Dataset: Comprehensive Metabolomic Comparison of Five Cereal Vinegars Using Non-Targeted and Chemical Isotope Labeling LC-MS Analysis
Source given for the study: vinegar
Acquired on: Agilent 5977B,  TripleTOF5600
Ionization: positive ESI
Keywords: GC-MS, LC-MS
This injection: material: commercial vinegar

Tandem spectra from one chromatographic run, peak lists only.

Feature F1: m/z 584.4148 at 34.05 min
567.438	41.05,
371.234	55.70,
371.215	100.00,
327.202	6.23,
284.271	15.00,
265.155	10.86,
254.223	3.54,
177.106	35.80,
133.085	66.46,
89.060	44.60

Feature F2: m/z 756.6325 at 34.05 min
756.625	34.69,
721.580	100.00,
483.389	18.19,
483.366	42.28,
89.059	3.90

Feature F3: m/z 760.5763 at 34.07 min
760.580	100.00,
743.592	5.86,
743.545	23.43,
177.116	4.29,
133.085	3.10

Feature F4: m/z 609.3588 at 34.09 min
609.360	100.00,
463.294	16.76

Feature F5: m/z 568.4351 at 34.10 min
568.439	10.97,
311.312	4.06,
283.255	7.74,
269.247	100.00

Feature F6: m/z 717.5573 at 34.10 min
717.550	100.00,
700.550	10.87,
700.527	6.54,
700.490	6.54,
699.489	6.53,
188.037	0.85,
177.113	3.29,
133.090	1.43,
89.060	1.17

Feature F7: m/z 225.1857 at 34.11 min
209.037	73.63,
209.026	38.09,
192.999	100.00,
166.984	36.30,
165.067	4.51,
164.971	4.51,
148.109	4.27,
125.075	11.78,
118.064	11.44,
84.043	9.66,
77.042	6.16,
70.068	11.76

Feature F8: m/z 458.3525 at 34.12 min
458.467	24.39,
458.362	21.95,
458.347	100.00,
458.103	4.88

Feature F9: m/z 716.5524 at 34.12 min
716.548	100.00,
699.547	11.14,
699.505	17.82,
285.269	4.27,
177.114	1.68,
133.091	8.75,
89.059	15.06

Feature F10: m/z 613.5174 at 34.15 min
613.515	100.00,
417.041	8.56,
417.015	4.28,
403.986	8.42,
374.107	6.08,
369.308	12.38,
358.076	18.43,
358.059	9.22,
357.073	12.47,
357.059	12.27,
356.063	21.64,
351.301	23.06,
284.047	7.06,
283.045	12.34,
267.991	15.43,
267.021	15.41,
223.087	9.39,
223.073	6.26,
222.079	4.68,
221.081	9.34,
116.074	4.51,
74.047	4.51

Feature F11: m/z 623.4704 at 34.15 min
623.472	74.28,
621.468	29.08,
477.319	76.43,
459.302	100.00,
135.080	13.56

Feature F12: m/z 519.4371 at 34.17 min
519.437	100.00,
415.023	47.05,
326.964	17.90,
326.947	17.90,
281.051	65.82,
207.025	18.98,
147.058	24.00,
73.053	22.56

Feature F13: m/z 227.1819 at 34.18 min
182.065	8.72,
181.072	100.00,
179.062	17.30,
154.056	24.06,
153.076	23.99,
97.065	6.37,
81.073	29.10,
79.057	5.75,
70.066	21.63,
68.061	21.33,
55.059	4.79

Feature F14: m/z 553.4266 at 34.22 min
517.328	45.45,
385.177	80.38,
149.105	100.00,
138.100	23.48

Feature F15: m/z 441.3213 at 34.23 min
325.177	85.53,
256.261	37.97,
111.043	100.00,
95.086	46.25

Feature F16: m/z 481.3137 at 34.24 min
435.276	100.00,
169.040	62.33

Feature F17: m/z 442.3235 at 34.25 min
385.114	27.01,
330.115	100.00,
329.105	99.83

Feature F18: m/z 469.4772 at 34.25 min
469.483	100.00,
149.129	16.10,
81.069	17.81

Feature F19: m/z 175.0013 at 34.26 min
139.032	5.69,
133.930	27.93,
92.904	100.00,
77.039	4.24,
57.938	33.06

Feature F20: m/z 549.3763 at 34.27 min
119.086	100.00

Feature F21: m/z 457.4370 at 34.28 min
227.204	100.00,
133.103	25.50

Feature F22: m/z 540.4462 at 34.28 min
540.446	40.91,
523.445	11.11,
523.412	100.00,
521.733	11.09,
435.360	12.67,
417.041	4.96,
327.194	29.65,
311.289	18.21,
311.277	4.28,
284.297	14.33,
283.263	12.26,
283.047	25.53,
256.262	11.66,
256.255	17.49,
177.106	8.08,
141.161	5.77,
133.087	25.20,
89.066	6.30,
89.061	8.02,
89.056	7.45,
85.101	4.48,
57.073	5.50

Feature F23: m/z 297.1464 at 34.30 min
281.044	100.00,
265.024	50.88,
265.015	62.40,
248.987	62.55,
207.027	20.43,
191.000	45.14,
179.010	28.49,
133.014	11.47

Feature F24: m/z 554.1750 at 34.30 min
371.103	52.29,
355.068	100.00,
341.012	13.84,
281.051	39.06,
267.000	58.50,
265.020	6.83,
250.976	6.65,
225.040	3.60,
223.062	48.51,
207.032	60.06,
190.996	4.14,
73.048	7.17

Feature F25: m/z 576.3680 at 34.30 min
576.361	46.34,
402.738	100.00,
383.251	97.56,
277.215	82.94,
203.093	17.75,
155.097	62.06,
119.085	67.98,
80.947	22.41

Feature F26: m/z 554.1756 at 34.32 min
371.107	73.83,
355.095	4.68,
355.066	100.00,
297.082	8.56,
281.048	49.83,
267.000	45.43,
265.019	32.32,
250.951	15.72,
248.986	11.75,
225.035	8.38,
223.065	41.70,
207.031	71.83,
191.007	3.43,
190.992	8.58,
73.052	3.18,
73.046	10.61

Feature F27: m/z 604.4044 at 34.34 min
441.316	100.00,
441.290	5.21,
313.276	19.74,
313.116	4.39,
269.261	8.14,
269.245	12.20,
254.822	11.87,
239.234	3.83,
203.091	5.30,
185.081	21.92,
101.058	3.74

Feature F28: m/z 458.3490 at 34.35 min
135.119	100.00

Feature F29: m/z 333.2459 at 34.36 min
333.241	38.27,
98.981	62.58,
91.052	100.00

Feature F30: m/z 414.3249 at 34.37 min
414.323	100.00,
396.411	59.52,
378.415	16.63,
352.394	8.02,
95.088	4.17,
80.946	15.37

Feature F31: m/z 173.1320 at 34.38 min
171.069	17.19,
129.029	14.92,
103.032	100.00,
90.905	97.10,
88.013	43.14,
81.047	5.91,
76.021	97.44,
71.060	99.72,
70.058	35.75,
69.048	35.49,
69.042	21.84,
59.934	25.43,
55.028	34.12

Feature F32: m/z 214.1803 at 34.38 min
212.101	61.47,
198.096	96.53,
197.086	100.00,
186.109	7.20,
170.085	27.51,
115.057	22.64,
98.096	10.45,
96.083	20.69,
79.056	9.38,
74.060	4.54,
55.057	7.83,
55.020	19.57

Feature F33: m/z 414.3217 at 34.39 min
414.320	93.36,
396.427	100.00,
366.409	8.36,
81.071	15.73,
80.949	19.64,
60.048	3.38

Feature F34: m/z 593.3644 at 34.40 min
593.370	100.00,
327.343	20.73,
310.310	68.95,
310.289	6.73,
309.320	6.71,
198.859	5.39,
67.059	7.04

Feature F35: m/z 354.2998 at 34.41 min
322.274	4.73,
312.289	100.00,
280.269	33.03,
263.242	25.62,
142.153	15.69,
133.100	12.14,
103.076	24.04,
81.074	13.03,
69.070	15.31,
67.057	15.08,
60.048	6.12,
60.043	6.12,
55.058	7.81

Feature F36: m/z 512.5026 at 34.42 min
512.500	100.00,
510.872	2.57,
311.292	5.72,
284.296	1.82,
283.261	58.79,
274.272	3.98,
256.262	49.15,
255.232	1.88,
228.233	2.39

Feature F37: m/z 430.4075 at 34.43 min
339.342	100.00,
338.337	15.72,
322.310	9.44,
282.273	4.42,
111.120	4.16,
111.076	5.54,
80.948	7.10

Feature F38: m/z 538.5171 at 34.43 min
538.515	100.00,
536.801	3.14,
521.129	1.22,
343.004	0.99,
338.352	0.98,
328.964	3.23,
309.275	26.59,
283.266	1.80,
283.048	4.64,
282.058	2.69,
281.058	2.53,
281.045	3.43,
274.280	3.83,
267.021	1.16,
267.008	0.87,
256.265	26.03,
88.077	1.67,
70.070	1.34

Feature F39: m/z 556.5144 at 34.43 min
539.392	4.99,
371.234	49.07,
357.057	16.24,
318.291	3.84,
311.287	11.38,
300.269	100.00,
283.275	42.70,
283.257	91.15,
272.244	17.73,
256.270	6.88,
57.071	6.49

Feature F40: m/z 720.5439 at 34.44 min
720.536	100.00,
242.839	13.16

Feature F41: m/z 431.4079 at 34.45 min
386.349	12.07,
340.354	93.21,
340.339	100.00,
339.358	28.30,
339.348	22.63,
338.332	22.60,
323.332	11.05,
322.329	5.51,
305.310	16.10,
150.136	11.29,
69.072	5.11

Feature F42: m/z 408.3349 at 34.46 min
362.341	100.00,
362.316	62.50,
360.328	87.26,
89.064	24.79,
71.088	5.54

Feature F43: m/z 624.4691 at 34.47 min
340.356	100.00,
311.288	11.25,
173.082	16.78,
69.072	15.90

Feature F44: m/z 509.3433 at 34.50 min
509.349	100.00,
126.055	4.99,
108.046	1.54

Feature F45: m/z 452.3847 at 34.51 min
338.347	22.06,
338.329	4.41,
239.151	9.19,
149.019	8.78,
133.086	8.30,
89.062	9.06,
69.047	100.00

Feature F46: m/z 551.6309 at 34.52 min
551.634	100.00,
551.500	3.23,
551.483	25.81,
551.365	22.57

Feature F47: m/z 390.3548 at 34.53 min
357.083	4.02,
357.070	14.07,
344.347	100.00,
268.990	12.81

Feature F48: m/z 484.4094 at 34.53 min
438.279	98.29,
283.270	52.68,
255.241	100.00,
228.224	23.65,
59.062	24.06

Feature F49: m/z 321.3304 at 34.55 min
303.308	100.00,
303.126	23.51,
233.229	5.16,
221.226	15.07,
149.025	16.49,
121.101	29.73,
111.079	3.56,
109.103	21.17,
107.090	6.99,
97.097	6.66,
97.015	6.65,
95.084	27.99,
93.072	19.55,
85.068	3.11,
83.092	3.08,
82.948	3.08,
81.072	49.04,
79.058	10.51,
69.072	42.79,
67.056	31.80,
57.075	17.86,
55.058	42.58

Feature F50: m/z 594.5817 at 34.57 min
406.326	15.63,
338.344	16.04,
328.345	31.62,
327.328	7.01,
311.319	100.00,
311.303	18.81,
310.335	33.29,
310.316	58.06,
309.328	3.41,
309.302	6.82,
302.869	3.37,
283.269	16.32,
281.049	9.75,
244.928	12.14,
198.861	13.67,
184.886	5.27,
107.087	6.02,
95.090	5.67,
82.946	5.30

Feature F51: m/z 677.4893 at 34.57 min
677.496	100.00,
659.573	8.14,
489.361	9.34,
449.293	2.24,
395.315	18.89,
377.322	14.35,
256.823	6.77,
128.064	2.39,
80.948	3.80

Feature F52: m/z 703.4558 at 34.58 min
703.448	100.00,
573.495	20.64

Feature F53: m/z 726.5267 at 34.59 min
726.528	100.00,
681.488	46.85,
681.461	9.84,
681.435	12.19,
547.413	13.50,
547.388	6.24,
453.350	12.78,
425.330	2.75,
413.335	5.43,
413.312	6.30,
129.056	3.03,
119.084	19.70,
91.055	2.55,
80.947	2.40

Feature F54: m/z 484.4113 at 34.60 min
284.297	26.71,
283.265	100.00,
256.257	12.68,
255.206	50.63,
228.235	83.79,
101.071	79.62,
59.062	33.49

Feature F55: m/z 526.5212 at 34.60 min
509.434	41.58,
327.198	100.00,
256.260	47.94,
133.085	5.31

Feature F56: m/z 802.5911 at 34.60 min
802.602	88.16,
283.275	19.05,
283.263	100.00,
269.240	9.29,
89.063	5.34

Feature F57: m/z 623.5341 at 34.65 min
605.535	9.09,
477.309	25.04,
451.309	23.56,
401.335	66.64,
400.337	29.59,
341.278	62.16,
323.269	100.00,
305.247	25.84,
161.099	14.08,
115.092	18.45,
70.065	14.39

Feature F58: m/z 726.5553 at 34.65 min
726.560	36.21,
681.515	5.95,
681.479	100.00,
681.434	14.02,
561.377	5.23,
547.389	7.83,
453.345	6.27,
413.329	11.45,
135.080	4.21,
119.086	37.62

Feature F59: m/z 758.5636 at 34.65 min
758.563	100.00,
741.533	17.90,
503.112	13.29,
503.101	5.62,
503.072	3.63,
429.084	19.08,
369.125	2.07,
355.058	4.62,
341.013	10.94,
324.996	3.88,
283.264	55.57,
281.048	19.10,
269.248	17.64,
267.000	6.16,
265.020	3.51,
228.124	2.44,
221.090	8.61,
207.037	6.20,
147.064	6.37,
73.050	2.76

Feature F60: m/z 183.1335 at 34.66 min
181.074	14.16,
168.069	100.00,
167.063	22.67,
166.063	22.60,
154.063	8.71,
141.058	8.33,
140.045	4.15,
128.062	29.77,
128.046	7.94,
115.053	99.52,
114.047	28.09,
98.983	45.34,
96.930	6.91,
80.976	31.56,
67.057	5.74,
63.021	5.57,
62.962	16.70,
56.944	10.58
